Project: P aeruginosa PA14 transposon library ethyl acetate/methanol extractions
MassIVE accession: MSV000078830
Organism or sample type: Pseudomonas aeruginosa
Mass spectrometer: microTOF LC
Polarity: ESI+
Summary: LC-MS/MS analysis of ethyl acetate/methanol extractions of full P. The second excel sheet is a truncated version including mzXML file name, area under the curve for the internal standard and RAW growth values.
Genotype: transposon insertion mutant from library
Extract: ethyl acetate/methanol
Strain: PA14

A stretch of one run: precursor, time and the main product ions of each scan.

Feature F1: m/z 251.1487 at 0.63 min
82.0554 <5> 98.0625 <16> 110.0714 <6> 115.0503 <7>
122.0942 <6> 125.0708 <34> 152.0483 <8> 167.1147 <25>
178.1286 <5> 188.0199 <6> 191.1354 <6> 194.1257 <12>
195.1114 <100> 198.9328 <5>

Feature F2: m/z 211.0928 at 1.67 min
70.0690 <8> 96.0406 <10> 108.0632 <9> 110.0716 <18>
121.0400 <8> 136.0208 <7> 156.0751 <15> 167.0680 <7>
168.0679 <100> 182.0891 <8> 183.0892 <27> 195.0769 <10>
196.0642 <94> 198.0796 <10>

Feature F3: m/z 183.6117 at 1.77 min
70.0690 <7> 81.0474 <9> 82.0496 <7> 83.0600 <6>
86.0993 <5> 87.0898 <10> 93.0430 <13> 94.0459 <7>
106.0648 <9> 110.0718 <100> 111.0519 <10> 121.0470 <7>
149.0918 <7>

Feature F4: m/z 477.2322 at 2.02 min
150.0580 <24> 151.0625 <24> 157.0979 <16> 168.0695 <20>
185.0884 <8> 214.0525 <23> 217.1152 <11> 229.1545 <100>
230.1494 <6> 235.0656 <6> 249.0934 <14> 338.1767 <7>
376.1881 <9> 378.1362 <17>

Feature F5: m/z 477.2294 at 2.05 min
138.0540 <11> 151.0645 <25> 157.0968 <33> 185.0875 <10>
210.1264 <18> 214.0532 <38> 215.1398 <9> 217.1246 <11>
229.1545 <100> 230.1549 <15> 237.1220 <37> 249.0925 <15>
378.1278 <50> 379.1197 <12>

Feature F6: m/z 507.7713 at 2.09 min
213.1254 <24> 217.1178 <100> 218.1192 <20> 237.1164 <18>
266.1285 <20> 314.1748 <65> 328.1764 <26> 328.6846 <19>
345.1652 <25> 346.1520 <28> 363.1779 <25> 473.2144 <16>
474.2123 <20> 476.2680 <18>

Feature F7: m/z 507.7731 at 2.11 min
110.0724 <27> 191.0817 <31> 208.1056 <20> 217.1187 <100>
237.1208 <24> 266.1191 <30> 314.1725 <58> 315.1704 <18>
345.1672 <35> 346.1521 <29> 363.1781 <40> 473.2267 <19>
474.2134 <37> 475.2154 <23>

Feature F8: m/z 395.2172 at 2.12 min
110.0734 <100> 129.1013 <16> 155.0933 <76> 183.1460 <16>
208.1067 <20> 217.1168 <29> 221.1096 <18> 227.0988 <22>
245.1126 <19> 248.1158 <19> 249.0969 <45> 266.1269 <76>
267.1322 <17> 328.1445 <24>

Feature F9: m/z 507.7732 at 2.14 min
110.0721 <17> 155.0905 <21> 191.0827 <29> 217.1181 <100>
235.1198 <14> 237.1151 <16> 246.1194 <15> 266.1266 <33>
314.1723 <82> 315.1697 <16> 346.1557 <21> 363.1773 <42>
474.2111 <37> 491.2351 <21>

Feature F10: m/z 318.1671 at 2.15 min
70.0633 <18> 84.0846 <17> 125.0710 <44> 135.0934 <18>
173.1250 <25> 181.0970 <19> 217.1344 <20> 227.1192 <39>
228.1235 <30> 244.1646 <26> 255.1114 <31> 283.1539 <17>
300.1703 <100> 301.1688 <40>

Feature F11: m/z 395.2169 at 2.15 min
70.0668 <14> 86.0995 <13> 110.0710 <45> 155.0946 <53>
168.0915 <19> 199.1041 <18> 208.1052 <16> 209.0883 <11>
217.1234 <46> 221.1001 <18> 249.1007 <32> 266.1218 <100>
300.1431 <10> 345.1544 <14>

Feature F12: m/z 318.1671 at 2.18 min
70.0721 <11> 120.0818 <29> 130.0881 <11> 147.1147 <12>
174.0773 <13> 176.0963 <13> 181.1031 <17> 217.1342 <11>
227.1208 <41> 244.1654 <40> 245.1246 <15> 255.1043 <19>
300.1710 <100> 301.1742 <18>

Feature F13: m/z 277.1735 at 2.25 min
70.0664 <28> 84.0468 <18> 86.0966 <13> 98.0599 <9>
130.0528 <11> 147.0755 <17> 169.1356 <41> 183.1494 <56>
184.1564 <13> 194.1213 <12> 197.1306 <13> 211.1441 <100>
244.1279 <11> 264.2099 <15>

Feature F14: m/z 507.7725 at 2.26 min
170.0641 <18> 181.0953 <17> 217.1195 <100> 233.0940 <34>
237.1175 <33> 266.1265 <39> 314.1744 <55> 315.1744 <21>
337.1839 <21> 339.2003 <20> 346.1621 <26> 363.1790 <42>
474.2093 <22> 476.2396 <19>

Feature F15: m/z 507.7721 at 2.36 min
110.0744 <23> 181.0966 <29> 213.1282 <18> 217.1181 <100>
235.1122 <17> 246.1336 <17> 266.1187 <25> 300.1398 <28>
312.1865 <25> 314.1716 <61> 328.1693 <18> 345.1645 <38>
363.1815 <19> 474.2186 <18>

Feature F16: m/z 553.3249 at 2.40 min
167.0765 <12> 184.1123 <13> 195.0768 <14> 211.1417 <13>
212.1053 <31> 229.1536 <100> 230.1177 <20> 244.1307 <16>
245.1112 <15> 309.1439 <24> 310.1521 <13> 325.1869 <13>
343.1988 <21> 440.2490 <10>

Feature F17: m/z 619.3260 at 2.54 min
120.0819 <13> 201.1109 <8> 217.1267 <19> 226.1577 <16>
229.1059 <8> 230.1608 <8> 244.1657 <100> 245.1397 <22>
263.1432 <8> 268.1652 <8> 358.1546 <11> 376.1645 <30>
391.2315 <10> 619.3322 <19>

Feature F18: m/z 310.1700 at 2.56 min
70.0653 <16> 84.0799 <13> 104.0546 <22> 105.0565 <8>
116.0781 <10> 120.0820 <70> 124.0743 <10> 129.1046 <10>
147.1129 <61> 201.1301 <11> 217.1339 <53> 226.1537 <13>
244.1683 <100> 300.1730 <10>

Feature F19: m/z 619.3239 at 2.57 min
167.0830 <11> 195.0755 <21> 201.1026 <10> 211.1436 <19>
217.1326 <100> 229.1502 <27> 244.1658 <27> 245.1293 <34>
259.0774 <20> 341.1865 <21> 360.1928 <20> 361.1924 <11>
376.1714 <30> 488.2914 <11>

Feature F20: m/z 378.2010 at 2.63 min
70.0661 <9> 86.0937 <11> 120.0830 <22> 130.0809 <8>
157.0617 <14> 175.0797 <17> 201.1149 <14> 212.1084 <8>
229.1557 <100> 230.1557 <18> 270.1527 <9> 283.1283 <8>
294.1259 <9> 322.1742 <9>

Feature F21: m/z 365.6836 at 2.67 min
92.0480 <6> 122.0625 <9> 130.0822 <6> 147.1116 <18>
167.0827 <100> 168.0856 <14> 181.0246 <6> 217.1321 <21>
226.1596 <11> 244.1698 <48> 245.1322 <10> 255.1038 <11>
261.1252 <7> 352.8708 <8>

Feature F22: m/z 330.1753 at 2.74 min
70.0652 <16> 84.0455 <11> 118.0921 <11> 120.0814 <45>
132.0760 <11> 141.1013 <38> 169.0958 <100> 183.1144 <19>
199.1052 <17> 217.1322 <38> 227.1105 <22> 245.1261 <18>
270.1631 <19> 298.1524 <39>

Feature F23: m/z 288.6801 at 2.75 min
110.0734 <100> 111.1100 <11> 116.0672 <20> 159.0919 <11>
172.0397 <11> 178.1318 <44> 181.1051 <9> 186.0066 <7>
206.1354 <10> 209.1019 <12> 213.1212 <9> 223.1561 <24>
234.1235 <10> 251.1476 <31>

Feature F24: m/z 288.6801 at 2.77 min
71.0704 <13> 95.0626 <17> 110.0715 <100> 116.0711 <14>
120.0814 <15> 122.0733 <11> 178.1340 <92> 179.1341 <27>
183.1575 <12> 191.1181 <11> 223.1540 <74> 224.1570 <28>
226.0793 <11> 251.1486 <28>

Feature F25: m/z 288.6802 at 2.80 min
70.0634 <8> 84.0830 <5> 93.0445 <8> 95.0595 <9>
110.0722 <100> 111.0776 <8> 116.0632 <5> 155.0898 <5>
164.0831 <6> 178.1338 <48> 179.1360 <9> 206.1200 <7>
223.1567 <62> 251.1503 <27>

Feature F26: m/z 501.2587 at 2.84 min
70.0653 <18> 120.0826 <16> 136.0760 <22> 155.0820 <47>
183.1480 <15> 184.0782 <19> 213.0888 <15> 217.1354 <23>
230.1123 <100> 231.1162 <15> 233.1253 <19> 252.1305 <17>
261.1224 <18> 337.2203 <29>

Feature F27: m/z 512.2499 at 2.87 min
93.0227 <15> 120.0792 <21> 136.0757 <79> 217.1337 <100>
230.1151 <47> 233.1184 <14> 284.1452 <17> 309.1507 <20>
310.1602 <15> 337.2162 <21> 359.2091 <44> 383.6885 <14>
405.2104 <21> 502.2716 <20>

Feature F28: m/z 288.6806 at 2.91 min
70.0637 <10> 93.0473 <5> 95.0624 <8> 110.0730 <100>
116.0701 <13> 132.0948 <4> 149.1075 <6> 178.1326 <52>
179.1388 <7> 183.1487 <6> 206.1291 <9> 223.1568 <86>
224.1535 <8> 251.1526 <16>

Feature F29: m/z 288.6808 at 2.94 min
70.0648 <14> 83.0652 <6> 86.0929 <7> 95.0650 <7>
110.0724 <100> 111.0738 <11> 116.0710 <31> 159.0678 <9>
178.1343 <55> 223.1537 <46> 224.1595 <10> 229.1733 <9>
251.1512 <23> 270.1870 <5>

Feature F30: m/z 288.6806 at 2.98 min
70.0647 <9> 86.0974 <8> 93.0413 <7> 95.0600 <13>
110.0724 <100> 116.0714 <30> 159.0678 <7> 178.1336 <48>
179.1341 <8> 206.1383 <12> 223.1570 <44> 224.1574 <7>
251.1481 <38> 252.1598 <7>

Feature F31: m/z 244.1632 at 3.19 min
125.1200 <21> 159.0691 <100> 161.0674 <16> 162.0477 <18>
172.0761 <36> 173.0812 <20> 174.0854 <25> 175.0654 <18>
184.0742 <27> 185.0820 <17> 187.0945 <16> 197.0695 <17>
228.1056 <17> 242.1551 <22>

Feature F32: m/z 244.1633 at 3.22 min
118.0711 <24> 130.0660 <25> 147.0674 <18> 156.0831 <20>
158.0642 <24> 159.0680 <100> 162.0590 <21> 172.0757 <33>
174.0674 <19> 175.0623 <56> 185.0845 <24> 186.0497 <34>
202.0827 <26> 216.0995 <18>

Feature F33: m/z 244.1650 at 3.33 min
130.0660 <12> 132.0434 <25> 145.0569 <17> 159.0713 <100>
172.0817 <39> 175.0578 <13> 180.0306 <15> 184.0794 <25>
198.1166 <12> 212.1077 <20> 213.0650 <13> 222.1095 <14>
241.0098 <12> 242.1477 <19>

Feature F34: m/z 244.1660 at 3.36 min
132.0434 <9> 146.0642 <10> 158.0561 <22> 159.0669 <100>
160.0721 <26> 172.0744 <27> 173.0872 <14> 174.0516 <12>
176.0672 <17> 184.0757 <39> 185.0789 <16> 186.0850 <13>
188.0658 <11> 242.1582 <30>

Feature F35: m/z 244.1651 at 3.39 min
143.0754 <6> 144.0376 <10> 146.0643 <12> 159.0679 <100>
160.0703 <23> 172.0766 <16> 173.0860 <14> 174.0517 <7>
183.0657 <9> 184.0744 <20> 185.0859 <10> 186.0657 <7>
207.9050 <9> 242.1491 <16>

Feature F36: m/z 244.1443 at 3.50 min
130.0662 <25> 131.0659 <11> 158.0618 <19> 159.0668 <100>
160.0745 <10> 162.0563 <11> 172.0755 <51> 175.0643 <24>
184.0760 <28> 197.0855 <11> 198.0888 <33> 212.1080 <12>
216.1016 <23> 242.1575 <13>

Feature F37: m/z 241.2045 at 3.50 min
93.0535 <10> 145.0493 <10> 146.0567 <20> 159.0682 <100>
162.0563 <18> 172.0739 <76> 173.0778 <20> 176.0760 <16>
183.0625 <16> 184.0774 <24> 185.0809 <21> 186.0649 <13>
196.0665 <9> 212.1016 <17>

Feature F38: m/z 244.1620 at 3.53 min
77.0367 <8> 147.0629 <7> 158.0607 <24> 159.0685 <100>
160.0777 <12> 172.0755 <28> 173.0829 <11> 174.0877 <7>
176.0762 <7> 184.0769 <25> 185.0828 <15> 186.0907 <22>
189.0704 <8> 242.1540 <23>

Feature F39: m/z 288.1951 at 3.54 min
159.0678 <56> 160.0772 <17> 172.0751 <12> 175.0627 <23>
184.0789 <26> 185.0812 <21> 186.0544 <13> 188.0918 <13>
198.0919 <18> 202.0919 <12> 217.1695 <15> 270.1864 <100>
271.1869 <25> 286.1831 <35>

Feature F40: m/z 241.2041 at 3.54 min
133.0491 <16> 146.0569 <18> 159.0689 <100> 172.0732 <29>
175.0542 <18> 177.0756 <15> 184.0758 <71> 185.0818 <38>
186.0908 <47> 188.0678 <18> 197.1302 <18> 199.0680 <19>
212.1024 <17> 237.1076 <20>

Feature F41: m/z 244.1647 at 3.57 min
128.0605 <6> 147.0754 <7> 156.0754 <7> 158.0645 <9>
159.0699 <100> 160.0737 <8> 172.0754 <51> 173.0779 <10>
175.0609 <8> 184.0757 <45> 185.0850 <14> 198.0889 <9>
212.0988 <11> 242.1556 <16>

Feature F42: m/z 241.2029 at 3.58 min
117.0554 <16> 159.0694 <100> 168.0832 <37> 172.0748 <46>
173.1115 <15> 175.0542 <26> 183.0626 <13> 184.0785 <90>
185.0839 <13> 186.0952 <29> 198.0955 <38> 206.0713 <13>
212.1081 <15> 237.1272 <12>

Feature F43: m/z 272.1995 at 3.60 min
145.0493 <6> 152.0404 <4> 159.0688 <28> 160.0746 <4>
161.0755 <6> 172.0766 <19> 173.0190 <4> 184.0766 <21>
185.0817 <15> 186.0925 <9> 198.0908 <6> 229.1536 <4>
270.1831 <46> 272.2002 <100>

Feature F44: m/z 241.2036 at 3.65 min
131.0640 <11> 147.0676 <12> 156.0832 <9> 158.0644 <8>
159.0667 <100> 160.0661 <8> 170.0639 <9> 172.0768 <37>
173.0876 <22> 184.0798 <76> 185.0865 <32> 186.0874 <25>
198.0888 <21> 239.2716 <9>

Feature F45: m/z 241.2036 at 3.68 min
130.0664 <7> 146.0569 <13> 156.9926 <6> 159.0697 <100>
160.0744 <7> 172.0762 <62> 173.0278 <8> 173.0890 <13>
174.0556 <13> 181.0503 <6> 184.0764 <98> 185.0905 <14>
188.0727 <7> 198.0980 <7>

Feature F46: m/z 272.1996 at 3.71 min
158.0541 <5> 159.0690 <55> 160.0744 <10> 168.0802 <5>
172.0757 <22> 173.0898 <8> 174.0523 <4> 184.0761 <21>
185.0836 <20> 186.0891 <10> 198.0892 <4> 206.9509 <4>
270.1851 <35> 272.2010 <100>

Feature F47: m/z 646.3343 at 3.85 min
211.0883 <4> 257.1439 <7> 258.1480 <16> 260.1633 <100>
261.1689 <16> 276.1573 <4> 317.1483 <4> 342.1413 <4>
357.1582 <5>

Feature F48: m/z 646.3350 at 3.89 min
258.1517 <20> 259.1580 <4> 260.1642 <100> 261.1667 <14>

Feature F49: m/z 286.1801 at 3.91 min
146.0593 <10> 158.0587 <19> 159.0682 <38> 160.0722 <26>
162.0553 <24> 172.0736 <12> 175.0629 <21> 184.0760 <19>
186.0594 <11> 188.0705 <17> 198.0932 <24> 199.0905 <16>
270.1832 <11> 286.1800 <100>

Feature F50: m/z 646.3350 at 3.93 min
258.1503 <22> 259.1499 <9> 260.1653 <100> 261.1711 <15>
409.1615 <7>

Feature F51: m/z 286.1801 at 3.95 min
158.0600 <23> 159.0688 <100> 160.0749 <12> 162.0548 <24>
172.0780 <22> 175.0639 <39> 176.0620 <12> 184.0720 <76>
187.0574 <16> 188.0696 <24> 198.0921 <26> 268.1678 <16>
284.1687 <12> 286.1800 <95>

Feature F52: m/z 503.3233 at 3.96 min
159.0674 <4> 162.0558 <5> 242.1507 <16> 243.1646 <10>
244.1705 <100> 245.1714 <21> 258.1548 <5> 260.1668 <26>
261.1699 <6> 409.1559 <7>

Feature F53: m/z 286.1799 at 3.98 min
158.0646 <14> 159.0666 <50> 160.0786 <23> 162.0556 <24>
172.0757 <12> 175.0614 <21> 176.0753 <8> 183.0697 <11>
184.0761 <21> 188.0731 <8> 198.0925 <23> 199.0948 <9>
200.0985 <7> 286.1810 <100>

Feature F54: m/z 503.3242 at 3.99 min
159.0676 <6> 244.1709 <100> 245.1718 <14> 260.1660 <25>

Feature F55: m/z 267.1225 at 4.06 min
121.0681 <10> 159.0667 <83> 167.0928 <13> 168.0806 <24>
173.0945 <15> 180.0479 <16> 184.0778 <100> 185.0863 <100>
186.0846 <11> 198.0976 <30> 220.0908 <9> 228.1346 <12>
265.1052 <9>

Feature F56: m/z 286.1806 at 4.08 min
146.0615 <16> 159.0697 <69> 162.0576 <32> 172.0763 <20>
175.0627 <31> 184.0762 <51> 185.0825 <13> 186.0877 <26>
188.0697 <21> 198.0909 <61> 212.1067 <13> 240.1409 <19>
270.1825 <14> 286.1827 <100>

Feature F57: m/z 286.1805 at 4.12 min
146.0605 <9> 158.0616 <18> 159.0664 <66> 162.0552 <30>
172.0764 <21> 175.0638 <14> 183.0678 <11> 184.0762 <25>
185.0783 <9> 186.0827 <8> 198.0914 <44> 212.1043 <11>
240.1389 <8> 286.1799 <100>

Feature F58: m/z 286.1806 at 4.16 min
146.0596 <10> 158.0630 <12> 159.0681 <61> 160.0733 <12>
162.0565 <20> 172.0761 <23> 175.0626 <21> 184.0750 <37>
186.0874 <24> 188.0715 <11> 198.0919 <41> 199.0978 <12>
212.1070 <10> 286.1808 <100>

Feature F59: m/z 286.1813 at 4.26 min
158.0605 <20> 159.0681 <65> 162.0545 <18> 172.0758 <22>
175.0629 <24> 183.0689 <14> 184.0758 <49> 185.0817 <16>
186.0864 <24> 188.0711 <12> 198.0909 <67> 212.1071 <14>
240.1384 <11> 286.1807 <100>

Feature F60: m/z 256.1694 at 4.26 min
130.0680 <17> 146.0624 <14> 159.0690 <74> 172.0743 <67>
174.0533 <24> 175.0626 <83> 176.0678 <9> 184.0753 <80>
185.0832 <37> 186.0561 <100> 188.0678 <30> 198.0889 <9>
202.0842 <23> 256.1708 <95>
